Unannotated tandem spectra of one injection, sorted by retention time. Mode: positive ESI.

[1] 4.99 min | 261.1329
++++ [50-100%]: 261.1318
+++ [20-50%]: 92.0074 109.0274 140.0073 143.9934 158.9884 163.0120 172.9446 179.1489 202.9721 220.0280 225.0253
+ [0-5%]: 195.2240

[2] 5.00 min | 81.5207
++++ [50-100%]: 79.0170
++ [5-20%]: 79.0799

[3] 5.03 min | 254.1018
++++ [50-100%]: 172.0982 254.1032
+++ [20-50%]: 83.0193 98.9834 130.9965 138.0336 154.9755 156.9395 159.1164 190.0339 194.0008 213.8902 213.9630 213.9862 215.0403 217.9423 233.0440 238.0819

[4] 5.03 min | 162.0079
++++ [50-100%]: 84.9592 125.9974 131.0512 139.9826 140.0286
+++ [20-50%]: 126.9818 138.0290 138.9883 140.1039 143.9661 143.9959 162.0060
++ [5-20%]: 139.8711

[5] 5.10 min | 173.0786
++++ [50-100%]: 114.0908 173.0781
+++ [20-50%]: 86.0608 87.0467 131.9534 170.0410
++ [5-20%]: 159.9645
+ [0-5%]: 98.0672 121.9003 165.1609

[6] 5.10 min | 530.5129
++++ [50-100%]: 271.0899 324.4035 453.3692 473.1336 508.5106 519.0043
+++ [20-50%]: 121.1003 246.9165 305.9073 321.3668 337.0979 351.0820 407.8301 435.1621 453.8477 456.0698 468.3025 489.8681

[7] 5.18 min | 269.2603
++++ [50-100%]: 269.2632
+++ [20-50%]: 97.1070 221.9398 225.0368
++ [5-20%]: 121.1005 169.0187 172.0930 172.1686 181.0108 194.8655 196.0997 201.1601 202.9519 228.9819 235.1971 246.9044 248.0085 253.1984

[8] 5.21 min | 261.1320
++++ [50-100%]: 261.1316
+++ [20-50%]: 97.9925 136.0757 144.0047 160.9998 162.0080 163.0015 179.9957 215.0571 218.8876 221.0550 239.0207 240.0361 251.1178 254.1324
++ [5-20%]: 114.0919 159.0080 196.9413

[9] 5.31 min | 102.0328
++++ [50-100%]: 88.0225
+++ [20-50%]: 79.0165 84.9601 97.0264
++ [5-20%]: 91.0293 97.0460 99.9306 100.0320
+ [0-5%]: 79.8807 88.0643

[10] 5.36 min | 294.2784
++++ [50-100%]: 294.2788
++ [5-20%]: 94.9789 97.1047 115.0962 116.9487 119.0848 135.0776 142.1556 169.1449 176.9805 181.1628 203.0362 208.9428 217.1902 238.0988 265.2561 277.1031 277.1561

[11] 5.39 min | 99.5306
++++ [50-100%]: 88.0208 97.0285
+++ [20-50%]: 74.9378 79.0138 82.9954 87.0059 97.0049 98.0062
++ [5-20%]: 80.9916

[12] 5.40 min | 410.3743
++++ [50-100%]: 410.3782
+++ [20-50%]: 338.3459 349.3295 376.3191
++ [5-20%]: 97.1011 130.0895 133.0863 156.1402 209.2162 233.2037 298.1229 306.2376 315.3151 333.3109 339.3336 348.3283 350.3459 358.3131

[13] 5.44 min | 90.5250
++++ [50-100%]: 79.0160 88.0246
+++ [20-50%]: 82.0183

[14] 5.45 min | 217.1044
++++ [50-100%]: 175.9505 217.1065
+++ [20-50%]: 125.9838 141.0933 157.0656 157.9914 163.1052 167.0210 172.0921 177.9764 192.9463 194.9482 206.0646
++ [5-20%]: 149.0428 200.8185
+ [0-5%]: 173.2106

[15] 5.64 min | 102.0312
++++ [50-100%]: 88.0214
+++ [20-50%]: 79.0165 97.0298
++ [5-20%]: 79.0352 81.0129 84.9593 85.0271 88.0903 89.0183 89.9738 99.0381 100.0140 100.0379

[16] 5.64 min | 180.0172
++++ [50-100%]: 95.9697
+++ [20-50%]: 146.0481
++ [5-20%]: 123.9965 126.8846

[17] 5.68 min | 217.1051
++++ [50-100%]: 217.1039
+++ [20-50%]: 87.0406 158.0657 188.1183 192.9482 194.9640 194.9834 196.9567
++ [5-20%]: 97.9879
+ [0-5%]: 206.1664

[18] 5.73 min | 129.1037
++++ [50-100%]: 83.0857 97.0275 129.1077
+++ [20-50%]: 117.0602 119.0541
++ [5-20%]: 108.0324

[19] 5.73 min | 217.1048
++++ [50-100%]: 217.1037
+++ [20-50%]: 115.0341 134.0808 151.9816 153.1112 153.9783 157.0403 158.9621 171.0087 177.0905 185.7862 189.1098 211.0108
++ [5-20%]: 144.9901 158.0860 174.9545

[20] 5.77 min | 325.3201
++++ [50-100%]: 325.3211
+++ [20-50%]: 111.1145 149.1297 153.1234 183.2233 200.1113 212.1444 224.0286 258.9362 267.2723 282.3077 323.3001
++ [5-20%]: 177.2260 193.1778 212.1705 219.8464 297.1648 304.2599

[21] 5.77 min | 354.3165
++++ [50-100%]: 85.0398 143.0955 158.1009 165.0964 192.9181 193.0811 239.1916 265.1638 271.1837 273.8981 285.0821 295.3122 308.0343 312.9951 313.1858 331.2987 337.0892 337.3390

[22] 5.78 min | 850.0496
++++ [50-100%]: 807.9896
+++ [20-50%]: 227.9318 282.8742 314.2556 319.7494 346.8392 394.8484 413.9986 431.1714 505.8712 554.7700 603.1038 621.6862 680.0009 686.7782 691.9722 751.2637 808.9855

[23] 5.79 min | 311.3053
++++ [50-100%]: 311.3008
+++ [20-50%]: 151.1443 195.0391 199.1056 212.1037 213.1125 224.9399 254.1023 266.2038 272.9314 273.0003 277.2279 285.9251 287.0726
++ [5-20%]: 214.0220 219.1687 252.3180 309.2846

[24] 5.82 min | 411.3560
++++ [50-100%]: 315.8465 376.3142 411.3552
+++ [20-50%]: 83.0202 111.1331 167.0484 196.1510 222.1483 241.1383 247.2368 248.8055 254.2414 350.1230 350.3574 352.6648 371.2275 393.3398 402.2338

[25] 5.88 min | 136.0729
++++ [50-100%]: 136.0726
++ [5-20%]: 101.9478 115.0298 117.9719

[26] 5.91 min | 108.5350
++++ [50-100%]: 96.0145 97.0252 107.0161

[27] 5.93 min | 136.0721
++++ [50-100%]: 136.0734
++ [5-20%]: 124.0512 134.0138

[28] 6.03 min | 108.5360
++++ [50-100%]: 87.0036 89.5064 97.5123 98.5122
+++ [20-50%]: 90.8147 97.0162 97.5378 102.6495
++ [5-20%]: 98.1081 98.6247 99.7991

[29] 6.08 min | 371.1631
++++ [50-100%]: 301.0988 371.1646
+++ [20-50%]: 227.1014 250.9308 267.0776 267.9394 270.1961 271.2135 280.8918 286.0971 288.8715 301.9032 311.0814 311.1305 315.0460 339.3272 341.0360 347.2099

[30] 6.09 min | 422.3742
++++ [50-100%]: 393.3475 422.3715
+++ [20-50%]: 212.2054 226.9516 350.3404 352.9123 361.2073
++ [5-20%]: 111.1146 171.1388 177.1230 194.0937 229.1162 234.2182 239.1795 295.1839 322.9252 379.1888 405.1512

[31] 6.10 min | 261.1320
++++ [50-100%]: 261.1303
+++ [20-50%]: 160.9260 160.9870 168.0783 177.0225 184.0964 199.0470 203.0330 225.0954 251.0820
++ [5-20%]: 114.9702 161.9997 194.9811 197.0213 249.1357
+ [0-5%]: 182.1566

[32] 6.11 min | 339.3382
++++ [50-100%]: 339.3388
++ [5-20%]: 97.0967 113.1293 136.9276 167.0823 189.1618 220.1769 222.0483 270.9384 278.9691 281.1884 290.0147 306.1010 307.1768 322.3054 323.2647 329.9188 337.1017

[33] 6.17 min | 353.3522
++++ [50-100%]: 353.3543
+++ [20-50%]: 99.0645 143.1193 147.0829 154.1240 172.0973 173.0114 195.1587 218.9189 291.1262 309.2990 329.8681 330.1173 331.2975 331.3216 332.2975 336.3184 343.1171

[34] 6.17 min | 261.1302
++++ [50-100%]: 261.1333
+++ [20-50%]: 107.0859 173.1029 204.0399 220.9327 234.1359
++ [5-20%]: 140.1357 151.0614 168.0705 184.0928 203.0386 220.0117

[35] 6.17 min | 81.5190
++++ [50-100%]: 79.0138

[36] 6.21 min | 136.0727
++++ [50-100%]: 74.9752 136.0751
+++ [20-50%]: 118.0645
+ [0-5%]: 97.1003

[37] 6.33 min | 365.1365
++++ [50-100%]: 158.0909 207.2128 230.0890 233.0692 248.1541 249.2233 254.0986 281.1814 285.2768 291.0174 302.2552 306.2920 307.2984 318.0168 331.0388 341.1861 355.9587 363.1899

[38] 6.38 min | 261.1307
++++ [50-100%]: 261.1314
++ [5-20%]: 83.0203 90.9739 146.9379 175.9761 180.0185 184.1014 201.0177 201.1107 206.9322 213.1298 217.1687 218.9950 220.1439 225.0411 239.0344 243.1370 253.1617

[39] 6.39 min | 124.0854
++++ [50-100%]: 124.0865
++ [5-20%]: 83.0563 91.0249 100.0291
+ [0-5%]: 91.0609

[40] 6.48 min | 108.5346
++++ [50-100%]: 98.5120 106.5308

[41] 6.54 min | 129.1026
++++ [50-100%]: 88.0753 129.1001
+++ [20-50%]: 102.0624 110.0588
+ [0-5%]: 101.0086

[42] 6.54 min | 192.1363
++++ [50-100%]: 192.1355
+++ [20-50%]: 119.0478 132.0992 151.0322 151.9523 151.9695 175.1125 176.1164
++ [5-20%]: 145.0717 149.9444 168.9430 183.0191

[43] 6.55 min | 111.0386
++++ [50-100%]: 88.0254 97.0291 99.0143 102.0340 109.0160

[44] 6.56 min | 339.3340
++++ [50-100%]: 97.1004 167.9981 220.2030 237.1478 264.0638 278.2516 283.0913 317.1838 321.1263 321.3081 322.3031 323.3140 324.0509 337.1057 337.3141
+++ [20-50%]: 165.0553 233.1570 296.3356

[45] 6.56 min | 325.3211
++++ [50-100%]: 149.1296 191.0529 192.9455 281.9284 284.0320 323.2495 323.3069 325.3180
+++ [20-50%]: 128.1415 142.9455 151.1491 265.1052 265.2671 269.2094 283.1883 285.2664 285.2933 294.0469

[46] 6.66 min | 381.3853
++++ [50-100%]: 313.9901 330.1013 338.3401 381.3869
+++ [20-50%]: 80.9462 141.1631 156.9474 162.0064 185.1707 186.1107 208.2465 252.8954 268.8662 304.0507 337.9681 338.2130 351.1275 359.3111

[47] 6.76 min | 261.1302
++++ [50-100%]: 261.1317
+++ [20-50%]: 82.0251 93.9717 169.1571 174.9910 184.0960 204.0082 209.0914 216.9608 220.0643 243.1060 243.1649
++ [5-20%]: 201.0994 201.1220 208.9879 221.0446 245.1843
+ [0-5%]: 122.1104

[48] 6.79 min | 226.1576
++++ [50-100%]: 226.1568
+++ [20-50%]: 80.9465 124.0815 166.0966 173.1288 177.9545 204.9693 212.1442
++ [5-20%]: 91.0536 105.0688 114.0912 179.0196 179.1207 183.1155
+ [0-5%]: 144.1151 153.0667

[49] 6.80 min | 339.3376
++++ [50-100%]: 107.9682 147.1092 172.0944 196.8592 224.0730 237.1264 238.2575 240.8886 241.1664 249.1854 256.2747 279.1944 298.9975 315.2465 321.1799 321.2440 337.1115 337.3043

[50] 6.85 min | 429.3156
++++ [50-100%]: 429.3151
+++ [20-50%]: 91.0554 139.1088 156.9976 198.0603 226.9899 234.7899 257.9992 308.9312 311.1577 317.2545 324.8600 331.1252 387.3458
++ [5-20%]: 192.9537 369.1925 373.2222 427.2927

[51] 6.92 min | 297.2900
++++ [50-100%]: 97.0025 109.1012 111.1186 175.1490 193.1611 257.2400 257.2719 297.2887
+++ [20-50%]: 95.0891 221.2251 227.9617 239.2302 255.2890 263.2730 281.2479
++ [5-20%]: 112.1164

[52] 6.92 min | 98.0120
++++ [50-100%]: 98.0175

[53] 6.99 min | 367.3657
++++ [50-100%]: 367.3683
+++ [20-50%]: 106.0799 121.1041 122.0687 177.0935 181.1567 255.1586 282.2255 335.2042 337.2822 350.3430
++ [5-20%]: 179.1792 225.0800 225.2052 310.2116 327.1936 351.3036 365.2381

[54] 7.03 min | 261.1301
++++ [50-100%]: 261.1324
+++ [20-50%]: 80.9483 259.2050
++ [5-20%]: 83.0838 169.1521 184.0989 203.0810 221.1543 227.1400 241.1079 242.0782 242.9204 251.9236 255.3050 259.1218
+ [0-5%]: 219.0718

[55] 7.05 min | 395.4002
++++ [50-100%]: 107.0673 111.1166 136.0749 153.1603 206.0811 213.1940 223.0803 280.1788 289.2564 298.1903 336.3048 353.2818 355.2951 355.7900 357.2841 377.3169 377.3555 393.2184

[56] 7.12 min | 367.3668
++++ [50-100%]: 253.2414 367.3656
+++ [20-50%]: 97.0967 172.0999 212.8808 223.8770 251.0284 282.9815 287.8147 317.1739 337.2939 341.1682 345.2086 346.1808 349.3247 350.3452 351.3380 365.3588

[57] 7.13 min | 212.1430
++++ [50-100%]: 171.1206 212.1418
+++ [20-50%]: 81.0290 81.0701 95.0795 102.0583 120.0825 137.1370 140.0393 142.0321 151.0903 152.0650
++ [5-20%]: 187.0757

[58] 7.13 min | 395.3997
++++ [50-100%]: 87.0427 168.0990 189.0005 195.1224 196.1764 242.2363 290.8312 305.0966 359.2865 360.2746 377.3482
+++ [20-50%]: 269.2785 285.1764 303.1855 336.8815 354.2881 379.3127 379.3553

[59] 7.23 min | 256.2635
++++ [50-100%]: 256.2625
++ [5-20%]: 95.0832 101.0623 102.0862 113.1291 141.9820 142.1621 149.1296 154.8948 159.2051 171.1177 222.0063 223.1305 229.0977 231.9533 233.9409 239.1267 239.1496

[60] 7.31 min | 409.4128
++++ [50-100%]: 107.9682 121.1042 149.1273 153.1258 168.9066 170.1595 175.0965 198.9094 227.0023 294.2825 304.1247 322.1607 338.3460 348.1956 377.3208 409.4158
+++ [20-50%]: 249.2108 318.2828

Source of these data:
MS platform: maXis
Study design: Skin swabs from Hadza people and from chimpanzees, plus environmental items such as repellents, were profiled by untargeted LC-MS/MS. The design compares skin of different body sites and species against control blanks.
This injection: run type: blank; method: C18 reversed-phase, positive mode, maXis
Dataset: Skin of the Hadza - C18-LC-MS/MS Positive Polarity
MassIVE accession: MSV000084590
